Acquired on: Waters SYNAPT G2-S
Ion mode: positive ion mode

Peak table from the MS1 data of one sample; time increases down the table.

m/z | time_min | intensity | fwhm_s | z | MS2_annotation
129.015 | 0.56 | 1.9e4 | 20 | - |
144.993 | 0.56 | 6.3e3 | 24 | - |
170.093 | 0.62 | 1.7e5 | 16 | - |
164.931 | 0.62 | 1.3e4 | 20 | - |
124.087 | 0.62 | 6.4e3 | 28 | - |
136.932 | 0.62 | 5.8e3 | 20 | - |
144.103 | 0.71 | 5.6e6 | 17 | 1 |
166.084 | 0.71 | 8.9e4 | 20 | - |
182.058 | 0.71 | 6.7e4 | 20 | - |
160.097 | 0.71 | 3.9e4 | 24 | 1 |
136.049 | 0.71 | 5.1e3 | 20 | - |
114.067 | 0.76 | 5.7e4 | 24 | - |
229.119 | 0.76 | 2.2e4 | 12 | 1 |
118.087 | 0.76 | 9.9e3 | 32 | - |
123.056 | 0.76 | 7.6e3 | 12 | - |
176.103 | 0.76 | 6.5e3 | 12 | - |
277.091 | 0.76 | 5.1e3 | 12 | - |
101.061 | 0.76 | 4.5e3 | 12 | - |
158.118 | 0.85 | 4.2e3 | 17 | - |
203.139 | 0.85 | 4.0e3 | 13 | - |
215.017 | 0.90 | 1.5e5 | 17 | 1 |
166.073 | 0.90 | 2.9e4 | 12 | 1 |
236.999 | 0.90 | 2.1e4 | 17 | 1 |
423.008 | 0.90 | 1.3e4 | 12 | - |
137.047 | 0.90 | 1.1e4 | 12 | - |
393.983 | 0.90 | 1.1e4 | 12 | - |
312.116 | 0.90 | 1.0e4 | 12 | 1 |
290.135 | 0.90 | 9.5e3 | 20 | - |
252.972 | 0.90 | 7.8e3 | 17 | - |
181.073 | 0.90 | 6.7e3 | 17 | - |
142.087 | 0.90 | 6.7e3 | 20 | - |
150.078 | 0.90 | 6.7e3 | 17 | - |
144.066 | 0.90 | 6.5e3 | 17 | - |
190.120 | 0.90 | 5.7e3 | 12 | - |
226.119 | 0.90 | 5.4e3 | 12 | - |
132.988 | 0.90 | 4.8e3 | 20 | - |
229.155 | 0.98 | 3.2e5 | 48 | 1 |
167.057 | 0.98 | 4.4e4 | 15 | 1 |
201.956 | 0.98 | 7.1e3 | 15 | - |
110.036 | 0.98 | 6.8e3 | 15 | - |
153.041 | 0.98 | 4.2e3 | 15 | - |
202.119 | 1.04 | 3.1e4 | 16 | 1 |
146.082 | 1.04 | 2.4e4 | 16 | - |
262.129 | 1.04 | 1.4e4 | 16 | - |
215.139 | 1.04 | 9.4e3 | 16 | - |
235.120 | 1.04 | 6.3e3 | 12 | - |
240.109 | 1.04 | 5.9e3 | 23 | - |
139.003 | 1.04 | 4.8e3 | 16 | - |
130.051 | 1.04 | 4.8e3 | 28 | - |
160.109 | 1.10 | 6.8e4 | 15 | 1 |
367.150 | 1.10 | 3.4e4 | 15 | 1 |
204.135 | 1.10 | 1.5e4 | 15 | - |
344.059 | 1.10 | 1.4e4 | 15 | - |
136.076 | 1.10 | 1.3e4 | 15 | - |
231.084 | 1.10 | 8.8e3 | 20 | 1 |
101.060 | 1.10 | 7.5e3 | 15 | - |
123.045 | 1.10 | 7.2e3 | 15 | - |
119.050 | 1.10 | 7.0e3 | 15 | - |
165.055 | 1.10 | 7.0e3 | 15 | - |
182.082 | 1.10 | 6.8e3 | 15 | - |
147.045 | 1.10 | 4.9e3 | 15 | - |
389.132 | 1.10 | 4.5e3 | 15 | - |
247.108 | 1.10 | 4.0e3 | 15 | - |
239.100 | 1.18 | 4.1e4 | 16 | - |
262.038 | 1.18 | 1.0e4 | 16 | - |
216.033 | 1.18 | 9.1e3 | 16 | - |
217.119 | 1.18 | 6.4e3 | 16 | - |
284.021 | 1.18 | 5.9e3 | 16 | - |
274.103 | 1.18 | 5.4e3 | 16 | - |
256.093 | 1.18 | 4.8e3 | 16 | - |
199.108 | 1.18 | 4.5e3 | 16 | - |
112.076 | 1.18 | 4.1e3 | 16 | - |
171.088 | 1.18 | 4.1e3 | 28 | - |
157.098 | 1.18 | 4.0e3 | 16 | - |
247.129 | 1.23 | 1.7e4 | 21 | 1 |
100.076 | 1.23 | 6.3e3 | 23 | - |
142.098 | 1.23 | 4.9e3 | 16 | - |
269.111 | 1.23 | 4.0e3 | 16 | - |
365.174 | 1.23 | 4.0e3 | 12 | - |
174.124 | 1.31 | 1.9e5 | 25 | 1 |
241.155 | 1.31 | 5.3e4 | 31 | 1 |
170.093 | 1.31 | 4.0e4 | 16 | 1 |
136.040 | 1.31 | 2.8e4 | 16 | - |
326.087 | 1.31 | 9.6e3 | 13 | - |
154.050 | 1.31 | 8.1e3 | 16 | - |
136.062 | 1.31 | 6.7e3 | 16 | - |
268.104 | 1.31 | 6.2e3 | 16 | - |
175.048 | 1.31 | 4.0e3 | 16 | - |
153.067 | 1.37 | 2.5e5 | 16 | 1 |
330.060 | 1.37 | 9.3e3 | 13 | - |
144.066 | 1.37 | 7.8e3 | 16 | - |
104.071 | 1.37 | 4.9e3 | 16 | - |
110.060 | 1.37 | 4.4e3 | 16 | - |
143.082 | 1.37 | 3.9e3 | 16 | - |
276.144 | 1.45 | 4.0e4 | 12 | 1 |
343.064 | 1.45 | 3.1e4 | 12 | 1 |
182.068 | 1.45 | 2.4e4 | 15 | - |
168.062 | 1.45 | 1.1e4 | 28 | - |
166.050 | 1.45 | 9.6e3 | 15 | - |
140.083 | 1.45 | 6.0e3 | 15 | - |
184.060 | 1.45 | 6.0e3 | 23 | - |
257.114 | 1.51 | 1.9e4 | 16 | 1 |
232.064 | 1.51 | 5.7e3 | 16 | - |
145.050 | 1.51 | 4.2e3 | 20 | - |
183.052 | 1.57 | 4.1e4 | 15 | - |
203.082 | 1.57 | 1.9e4 | 12 | - | C11H11N2O2+
260.149 | 1.57 | 1.3e4 | 15 | - |
407.116 | 1.57 | 9.6e3 | 16 | - |
384.115 | 1.57 | 7.4e3 | 36 | - | C14H18N5O8+
157.077 | 1.57 | 4.2e3 | 20 | - |
252.073 | 1.64 | 8.1e3 | 36 | - |
160.076 | 1.64 | 6.0e3 | 17 | - |
167.057 | 1.70 | 1.6e5 | 17 | - | C6H7N4O2+
166.073 | 1.70 | 1.4e5 | 22 | - |
262.165 | 1.70 | 8.0e4 | 13 | - |
226.119 | 1.70 | 2.0e4 | 20 | - |
223.106 | 1.70 | 1.5e4 | 22 | - |
110.036 | 1.70 | 1.4e4 | 17 | - |
272.124 | 1.70 | 1.3e4 | 20 | - |
334.112 | 1.70 | 9.9e3 | 17 | - |
173.056 | 1.70 | 7.7e3 | 24 | - |
201.074 | 1.70 | 7.3e3 | 17 | - |
152.032 | 1.70 | 4.0e3 | 17 | - |
120.082 | 1.78 | 1.1e5 | 22 | 1 |
367.150 | 1.78 | 8.4e4 | 17 | - |
118.087 | 1.78 | 2.6e4 | 17 | 1 |
166.086 | 1.78 | 1.6e4 | 25 | 1 |
103.055 | 1.78 | 1.4e4 | 25 | - |
184.097 | 1.78 | 1.2e4 | 13 | - |
169.098 | 1.78 | 9.8e3 | 12 | - |
211.108 | 1.78 | 8.3e3 | 29 | - |
247.109 | 1.78 | 8.3e3 | 13 | - |
192.066 | 1.78 | 8.0e3 | 17 | - |
127.040 | 1.78 | 7.6e3 | 17 | - |
100.076 | 1.78 | 7.5e3 | 13 | - |
245.097 | 1.78 | 5.9e3 | 20 | - |
384.188 | 1.78 | 5.6e3 | 17 | - |
251.101 | 1.78 | 4.2e3 | 20 | - |
181.072 | 1.84 | 2.8e5 | 12 | 1 | C7H9N4O2+
180.089 | 1.84 | 1.9e5 | 22 | - |
121.029 | 1.84 | 8.3e4 | 17 | - |
290.160 | 1.84 | 5.4e4 | 17 | - |
279.134 | 1.84 | 3.8e4 | 13 | - | C14H19N2O4+
129.055 | 1.84 | 3.4e4 | 12 | - |
221.092 | 1.84 | 2.7e4 | 13 | - |
303.096 | 1.84 | 2.6e4 | 16 | 1 |
227.103 | 1.84 | 2.0e4 | 17 | - |
175.087 | 1.84 | 1.9e4 | 13 | - |
302.160 | 1.84 | 1.3e4 | 17 | - |
130.051 | 1.84 | 1.3e4 | 20 | - |
132.066 | 1.84 | 1.1e4 | 17 | - |
401.141 | 1.84 | 1.1e4 | 12 | - |
217.105 | 1.84 | 1.0e4 | 17 | - |
107.050 | 1.84 | 7.9e3 | 17 | - |
192.102 | 1.84 | 7.4e3 | 12 | - |
209.093 | 1.84 | 5.6e3 | 20 | - |
153.055 | 1.84 | 5.5e3 | 29 | - |
158.061 | 1.84 | 5.2e3 | 17 | - |
170.081 | 1.84 | 5.0e3 | 13 | - |
196.097 | 1.84 | 4.2e3 | 20 | - |
275.110 | 1.92 | 8.9e4 | 24 | - |
247.129 | 1.92 | 7.0e4 | 20 | - |
126.092 | 1.92 | 6.9e4 | 20 | - |
132.045 | 1.92 | 6.4e4 | 16 | - |
206.045 | 1.92 | 5.4e4 | 16 | - |
201.124 | 1.92 | 4.1e4 | 16 | - |
136.062 | 1.92 | 1.9e4 | 16 | - |
124.051 | 1.92 | 1.6e4 | 29 | - |
255.134 | 1.92 | 1.3e4 | 16 | - |
229.119 | 1.92 | 9.5e3 | 20 | 1 |
195.113 | 1.92 | 7.9e3 | 29 | - |
237.124 | 1.92 | 6.5e3 | 29 | - |
104.050 | 1.92 | 6.3e3 | 34 | - |
209.128 | 1.92 | 5.7e3 | 20 | - |
326.160 | 1.92 | 4.7e3 | 29 | - |
156.078 | 1.92 | 4.0e3 | 25 | - |
188.071 | 1.98 | 1.5e6 | 17 | - |
146.061 | 1.98 | 6.6e5 | 17 | 1 |
144.081 | 1.98 | 2.0e5 | 20 | - |
118.066 | 1.98 | 1.7e5 | 17 | - |
205.098 | 1.98 | 1.3e5 | 20 | - |
132.103 | 1.98 | 4.0e4 | 17 | - |
132.081 | 1.98 | 3.3e4 | 17 | - |
151.039 | 1.98 | 2.2e4 | 20 | - |
115.055 | 1.98 | 1.9e4 | 20 | - |
302.196 | 1.98 | 1.8e4 | 16 | 1 |
385.147 | 1.98 | 1.7e4 | 37 | - |
344.207 | 1.98 | 1.5e4 | 25 | - |
160.076 | 1.98 | 1.3e4 | 17 | - |
399.126 | 1.98 | 1.2e4 | 34 | - |
286.140 | 1.98 | 1.2e4 | 20 | - |
277.117 | 1.98 | 8.7e3 | 25 | - |
171.064 | 1.98 | 8.4e3 | 16 | - |
269.112 | 1.98 | 5.5e3 | 25 | - |
213.124 | 1.98 | 4.8e3 | 29 | - |
255.085 | 1.98 | 4.4e3 | 20 | - |
241.105 | 1.98 | 4.3e3 | 29 | - |
148.113 | 2.04 | 4.5e5 | 16 | - |
319.137 | 2.04 | 9.7e4 | 24 | - |
162.056 | 2.04 | 6.0e4 | 16 | - |
